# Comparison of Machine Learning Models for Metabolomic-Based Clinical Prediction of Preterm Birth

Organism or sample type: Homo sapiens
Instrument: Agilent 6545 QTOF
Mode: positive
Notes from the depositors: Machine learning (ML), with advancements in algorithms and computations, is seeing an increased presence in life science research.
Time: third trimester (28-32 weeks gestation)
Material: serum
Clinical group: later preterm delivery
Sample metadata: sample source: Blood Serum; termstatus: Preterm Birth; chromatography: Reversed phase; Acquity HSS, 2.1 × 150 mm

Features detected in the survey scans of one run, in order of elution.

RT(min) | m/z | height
7.23 | 223.095 | 5.0e2
7.23 | 543.322 | 4.3e2
7.23 | 181.086 | 4.2e2
7.23 | 499.800 | 3.4e2
7.23 | 124.087 | 3.2e2
7.24 | 313.161 | 3.3e2
7.24 | 266.145 | 6.3e2
7.24 | 233.114 | 4.7e2
7.24 | 177.007 | 3.6e2
7.24 | 223.130 | 3.2e2
7.24 | 369.187 | 3.1e2
7.25 | 339.176 | 6.1e2
7.25 | 253.104 | 3.0e2
7.26 | 239.130 | 4.2e2
7.26 | 104.008 | 3.5e2
7.26 | 521.262 | 3.3e2
7.26 | 263.161 | 2.8e2
7.26 | 219.159 | 1.8e3
7.26 | 127.111 | 1.7e3
7.26 | 172.028 | 1.3e3
7.26 | 309.166 | 1.1e3
7.26 | 150.072 | 8.7e2
7.26 | 188.000 | 6.9e2
7.26 | 347.209 | 6.5e2
7.26 | 109.101 | 5.3e2
7.26 | 388.088 | 4.5e2
7.26 | 175.080 | 3.7e2
7.26 | 112.991 | 3.1e2
7.27 | 313.096 | 8.0e2
7.27 | 170.084 | 8.0e2
7.27 | 57.069 | 7.5e2
7.27 | 405.078 | 4.3e2
7.27 | 293.172 | 3.0e2
7.27 | 318.074 | 2.7e2
7.27 | 345.223 | 1.2e3
7.27 | 371.097 | 3.1e2
7.28 | 327.140 | 1.0e3
7.28 | 208.170 | 3.7e2
7.29 | 191.104 | 3.0e2
7.29 | 499.250 | 1.0e3
7.30 | 295.070 | 4.6e2
7.31 | 265.177 | 1.2e3
7.32 | 247.130 | 1.2e3
7.32 | 389.249 | 1.1e3
7.32 | 410.287 | 3.1e2
7.32 | 214.918 | 3.2e2
7.33 | 145.035 | 3.0e2
7.33 | 219.099 | 3.0e2
7.33 | 433.275 | 9.2e2
7.34 | 477.300 | 5.7e2
7.34 | 112.956 | 3.3e2
7.34 | 193.120 | 7.6e2
7.34 | 159.554 | 4.0e2
7.35 | 231.907 | 3.3e2
7.35 | 184.003 | 4.0e2
7.35 | 104.008 | 2.9e2
7.36 | 239.127 | 8.0e2
7.36 | 255.157 | 4.1e2
7.36 | 356.881 | 3.8e2
7.36 | 103.955 | 2.8e2
7.37 | 199.181 | 5.1e2
7.37 | 124.964 | 3.7e2
7.37 | 337.197 | 3.2e2
7.37 | 140.951 | 2.7e2
7.37 | 249.109 | 1.0e3
7.37 | 271.049 | 9.5e2
7.37 | 243.055 | 8.0e2
7.37 | 391.208 | 7.8e2
7.37 | 210.080 | 6.8e2
7.37 | 390.249 | 5.8e2
7.37 | 206.088 | 5.6e2
7.38 | 69.994 | 1.3e3
7.38 | 311.182 | 8.2e2
7.38 | 169.053 | 7.4e2
7.38 | 355.143 | 4.3e2
7.38 | 105.033 | 3.6e2
7.38 | 216.097 | 7.3e2
7.38 | 355.211 | 6.7e2
7.39 | 158.154 | 1.2e3
7.39 | 296.255 | 9.8e2
7.39 | 167.013 | 3.3e2
7.40 | 295.151 | 4.0e2
7.40 | 310.201 | 3.3e2
7.40 | 124.088 | 3.3e2
7.41 | 332.182 | 1.2e3
7.41 | 98.976 | 4.2e2
7.42 | 367.171 | 8.5e2
7.42 | 237.146 | 3.6e2
7.42 | 299.145 | 3.4e2
7.42 | 402.169 | 3.1e2
7.42 | 325.161 | 2.9e2
7.42 | 109.101 | 1.2e3
7.42 | 405.078 | 1.2e3
7.42 | 307.100 | 5.4e2
7.42 | 267.156 | 3.6e2
7.43 | 57.069 | 1.8e3
7.43 | 129.057 | 7.8e2
7.43 | 223.048 | 5.6e2
7.43 | 231.143 | 4.4e2
7.43 | 233.113 | 4.3e2
7.43 | 226.951 | 3.9e2
7.43 | 453.208 | 3.5e2
7.43 | 289.121 | 2.8e2
7.43 | 275.116 | 1.8e3
7.43 | 461.267 | 1.5e3
7.43 | 388.088 | 1.5e3
7.43 | 248.117 | 9.3e2
7.43 | 373.663 | 6.9e2
7.43 | 237.109 | 6.8e2
7.43 | 145.122 | 5.2e2
7.43 | 191.996 | 4.4e2
7.43 | 456.075 | 4.2e2
7.43 | 361.126 | 3.7e2
7.43 | 305.911 | 3.6e2
7.43 | 287.132 | 3.4e2
7.43 | 393.079 | 3.2e2
7.44 | 339.219 | 1.6e3
7.44 | 230.144 | 1.5e3
7.44 | 349.204 | 1.5e3
7.44 | 481.273 | 1.3e3
7.44 | 240.129 | 1.3e3
7.44 | 230.247 | 1.1e3
7.44 | 325.092 | 9.4e2
7.44 | 183.069 | 8.6e2
7.44 | 366.182 | 8.3e2
7.44 | 355.195 | 8.1e2
7.44 | 475.256 | 8.0e2
7.44 | 257.106 | 7.7e2
7.44 | 349.155 | 7.3e2
7.44 | 365.124 | 7.0e2
7.44 | 482.739 | 6.7e2
7.44 | 369.188 | 6.7e2
7.44 | 356.195 | 6.5e2
7.44 | 151.567 | 5.4e2
7.44 | 606.238 | 5.0e2
7.44 | 321.084 | 4.6e2
7.44 | 277.921 | 4.4e2
7.44 | 326.117 | 3.9e2
7.44 | 488.225 | 3.8e2
7.44 | 589.249 | 3.7e2
7.44 | 283.128 | 3.1e2
7.44 | 511.233 | 3.1e2
7.44 | 188.000 | 1.8e3
7.44 | 371.098 | 1.6e3
7.44 | 190.001 | 1.2e3
7.44 | 319.081 | 8.9e2
7.44 | 313.096 | 8.3e2
7.44 | 512.202 | 7.0e2
7.44 | 243.941 | 5.6e2
7.44 | 473.065 | 5.0e2
7.44 | 574.173 | 4.8e2
7.44 | 623.229 | 4.7e2
7.44 | 456.283 | 4.5e2
7.44 | 179.069 | 4.1e2
7.44 | 260.932 | 3.4e2
7.44 | 192.944 | 3.4e2
7.44 | 141.582 | 3.3e2
7.44 | 439.085 | 2.7e2
7.45 | 112.991 | 8.7e2
7.45 | 276.157 | 8.2e2
7.45 | 220.162 | 5.9e2
7.45 | 304.149 | 4.4e2
7.45 | 297.129 | 3.2e2
7.45 | 367.125 | 3.0e2
7.45 | 318.075 | 1.8e3
7.45 | 175.080 | 8.2e2
7.45 | 364.117 | 7.4e2
7.45 | 128.115 | 5.1e2
7.45 | 409.181 | 3.0e2
7.46 | 150.572 | 5.9e2
7.46 | 307.151 | 4.1e2
7.46 | 264.126 | 2.7e2
7.47 | 293.172 | 8.2e2
7.47 | 253.140 | 3.6e2
7.47 | 321.166 | 3.0e2
7.47 | 245.114 | 1.5e3
7.48 | 310.200 | 4.0e2
7.48 | 251.161 | 3.9e2
7.48 | 292.189 | 3.8e2
7.48 | 140.068 | 7.6e2
7.48 | 281.135 | 7.5e2
7.48 | 385.182 | 5.3e2
7.48 | 86.518 | 3.9e2
7.48 | 291.156 | 2.8e2
7.49 | 290.268 | 1.2e3
7.49 | 313.198 | 9.9e2
7.49 | 279.156 | 5.3e2
7.49 | 211.169 | 3.0e2
7.49 | 294.138 | 2.9e2
7.49 | 359.203 | 4.7e2
7.50 | 255.157 | 3.2e2
7.50 | 124.087 | 3.1e2
7.50 | 263.161 | 1.5e3
7.51 | 293.135 | 1.3e3
7.51 | 315.177 | 4.4e2
7.52 | 217.119 | 6.3e2
7.52 | 163.112 | 4.4e2
7.53 | 295.187 | 7.2e2
7.53 | 211.130 | 5.7e2
7.53 | 403.230 | 3.5e2
7.53 | 90.008 | 2.7e2
7.53 | 311.146 | 4.8e2
7.53 | 418.754 | 4.1e2
7.53 | 145.034 | 3.1e2
7.54 | 247.130 | 3.9e2
7.54 | 233.105 | 7.3e2
7.54 | 462.781 | 4.0e2
7.55 | 550.331 | 4.6e2
7.55 | 212.088 | 3.9e2
7.55 | 528.820 | 3.5e2
7.56 | 337.161 | 1.5e3
7.56 | 484.292 | 8.1e2
7.56 | 506.305 | 6.0e2
7.56 | 206.151 | 3.7e2
7.56 | 418.253 | 7.7e2
7.56 | 309.144 | 3.5e2
7.56 | 103.955 | 2.8e2
7.57 | 462.279 | 8.6e2
7.57 | 440.266 | 8.2e2
7.57 | 367.210 | 7.2e2
7.57 | 393.187 | 6.7e2
7.57 | 272.258 | 5.8e2
7.57 | 100.076 | 2.7e2
7.58 | 259.094 | 7.0e2
7.58 | 295.151 | 6.7e2
7.58 | 637.411 | 4.0e2
7.58 | 725.463 | 3.7e2
7.58 | 681.437 | 3.6e2
7.58 | 70.494 | 3.2e2
7.58 | 309.165 | 2.7e2
7.59 | 396.240 | 6.9e2
7.59 | 528.318 | 5.3e2
7.59 | 572.344 | 4.1e2
7.59 | 288.921 | 3.1e2
7.60 | 374.226 | 4.8e2
7.60 | 423.197 | 4.7e2
7.60 | 302.214 | 2.8e2
7.61 | 239.125 | 7.7e2
7.61 | 122.963 | 5.3e2
7.61 | 110.009 | 3.5e2
7.61 | 289.177 | 3.3e2
7.62 | 301.140 | 6.6e2
7.62 | 231.907 | 3.6e2
7.63 | 158.003 | 5.0e2
7.63 | 265.140 | 3.7e2
7.63 | 156.966 | 3.2e2
7.63 | 106.004 | 3.5e2
7.64 | 367.171 | 3.2e2
7.64 | 943.988 | 3.2e2
7.65 | 335.182 | 4.4e2
7.65 | 145.035 | 3.3e2
7.65 | 421.182 | 1.4e3
7.65 | 409.218 | 5.3e2
7.65 | 172.169 | 3.8e2
7.66 | 192.943 | 3.3e2
7.67 | 249.109 | 4.4e2
7.68 | 286.143 | 1.1e3
7.68 | 244.264 | 5.1e2
7.68 | 267.157 | 5.1e2
7.68 | 274.273 | 3.3e2
7.69 | 307.151 | 1.4e3
7.69 | 98.097 | 9.2e2
7.69 | 285.168 | 4.8e2
7.69 | 337.161 | 3.4e2
7.69 | 305.910 | 2.9e2
7.70 | 203.104 | 6.7e2
7.70 | 110.009 | 4.3e2
7.70 | 315.215 | 4.2e2
7.70 | 343.294 | 3.2e2
7.71 | 289.141 | 3.4e2
7.71 | 206.117 | 7.6e2
7.71 | 163.039 | 5.2e2
7.72 | 285.257 | 9.2e2
7.73 | 231.063 | 1.3e3
7.73 | 127.073 | 4.3e2
7.73 | 297.130 | 3.8e2
7.74 | 289.200 | 4.1e2
7.74 | 356.882 | 3.7e2
7.74 | 423.197 | 3.2e2
7.74 | 156.965 | 3.0e2
7.75 | 208.134 | 9.0e2
7.75 | 268.188 | 1.1e3
7.75 | 64.015 | 3.2e2
7.76 | 451.229 | 1.2e3
7.76 | 265.177 | 4.1e2
7.76 | 180.102 | 7.0e2
7.76 | 304.284 | 6.7e2
7.76 | 321.145 | 4.0e2
7.76 | 293.172 | 3.7e2
7.77 | 441.208 | 3.1e2
7.78 | 483.255 | 1.0e3
7.78 | 243.941 | 3.1e2
7.79 | 255.168 | 1.7e3
7.79 | 305.910 | 3.6e2
7.80 | 182.985 | 2.7e2
7.80 | 177.007 | 4.1e2
7.81 | 140.951 | 2.9e2
7.81 | 64.016 | 2.8e2
7.82 | 172.169 | 5.2e2
7.82 | 356.881 | 3.7e2
7.82 | 313.161 | 3.5e2
7.83 | 242.284 | 4.6e2
7.83 | 265.141 | 3.1e2
7.83 | 143.959 | 2.7e2
7.84 | 142.976 | 1.5e3
7.84 | 405.187 | 9.4e2
7.84 | 281.171 | 5.8e2
7.85 | 180.136 | 1.1e3
7.85 | 244.264 | 4.2e2
7.85 | 209.114 | 4.6e2
7.85 | 119.068 | 3.0e2
7.86 | 293.171 | 4.6e2
7.86 | 253.177 | 1.0e3
7.86 | 251.125 | 8.9e2
7.87 | 160.957 | 7.8e2
7.87 | 250.113 | 3.6e2
7.87 | 277.921 | 3.2e2
7.87 | 291.156 | 2.9e2
7.87 | 579.362 | 4.9e2
7.87 | 293.135 | 4.1e2
7.88 | 491.313 | 9.4e2
7.88 | 557.339 | 6.2e2
7.88 | 243.941 | 3.4e2
7.88 | 305.911 | 3.0e2
7.89 | 214.253 | 4.0e2
7.89 | 247.167 | 3.5e2
7.89 | 623.390 | 3.2e2
7.89 | 304.283 | 3.4e2
7.90 | 403.265 | 1.6e3
7.90 | 535.338 | 7.6e2
7.90 | 535.827 | 3.3e2
7.90 | 192.942 | 2.8e2
7.90 | 601.364 | 3.6e2
7.90 | 226.951 | 3.1e2
7.91 | 413.135 | 6.1e2
7.91 | 322.200 | 6.0e2
7.92 | 513.313 | 6.0e2
7.92 | 447.290 | 1.2e3
7.92 | 295.151 | 5.2e2
7.92 | 404.269 | 2.9e2
7.93 | 64.016 | 3.9e2
7.94 | 309.166 | 5.0e2
7.94 | 106.004 | 2.9e2
7.95 | 150.016 | 1.3e3
7.95 | 158.520 | 8.1e2
7.95 | 129.001 | 6.9e2
7.95 | 328.151 | 5.3e2
7.95 | 277.921 | 3.8e2
7.95 | 180.012 | 3.5e2
7.95 | 219.048 | 1.1e3
7.95 | 359.239 | 1.1e3
7.95 | 302.999 | 9.1e2
7.95 | 238.021 | 9.1e2
7.95 | 180.963 | 7.7e2
7.95 | 235.130 | 6.0e2
7.95 | 150.513 | 5.2e2
7.95 | 236.073 | 3.6e2
7.95 | 319.989 | 3.4e2
7.96 | 178.014 | 8.5e2
7.96 | 459.069 | 8.1e2
7.96 | 258.534 | 7.7e2
7.96 | 315.213 | 7.5e2
7.96 | 469.287 | 6.8e2
7.96 | 175.024 | 3.8e2
7.96 | 201.979 | 3.2e2
7.96 | 179.014 | 8.3e2
7.96 | 90.976 | 5.1e2
7.96 | 288.920 | 3.3e2
7.96 | 447.775 | 3.1e2
7.97 | 321.166 | 1.3e3
7.97 | 162.039 | 5.6e2
7.97 | 171.026 | 4.7e2
7.97 | 304.159 | 3.1e2
7.97 | 249.109 | 4.4e2
7.97 | 491.801 | 4.4e2
7.97 | 182.985 | 3.0e2
7.97 | 292.188 | 2.9e2
7.97 | 302.268 | 2.7e2
7.98 | 250.060 | 4.5e2
7.98 | 303.156 | 1.7e3
7.98 | 385.220 | 7.5e2
7.98 | 212.088 | 5.9e2
7.98 | 469.789 | 3.9e2
7.99 | 225.195 | 4.5e2
8.00 | 172.169 | 1.2e3
8.00 | 231.907 | 4.2e2
8.00 | 273.145 | 3.5e2
8.01 | 286.273 | 5.9e2
8.01 | 220.935 | 2.7e2
8.01 | 277.140 | 1.8e3
8.01 | 447.284 | 7.5e2
8.01 | 205.120 | 6.4e2
8.02 | 90.008 | 2.8e2
8.03 | 425.260 | 5.1e2
8.03 | 335.181 | 3.4e2
8.03 | 943.988 | 3.1e2
8.03 | 192.942 | 2.8e2
8.03 | 278.144 | 2.8e2
8.03 | 249.146 | 8.3e2
8.03 | 265.104 | 5.1e2
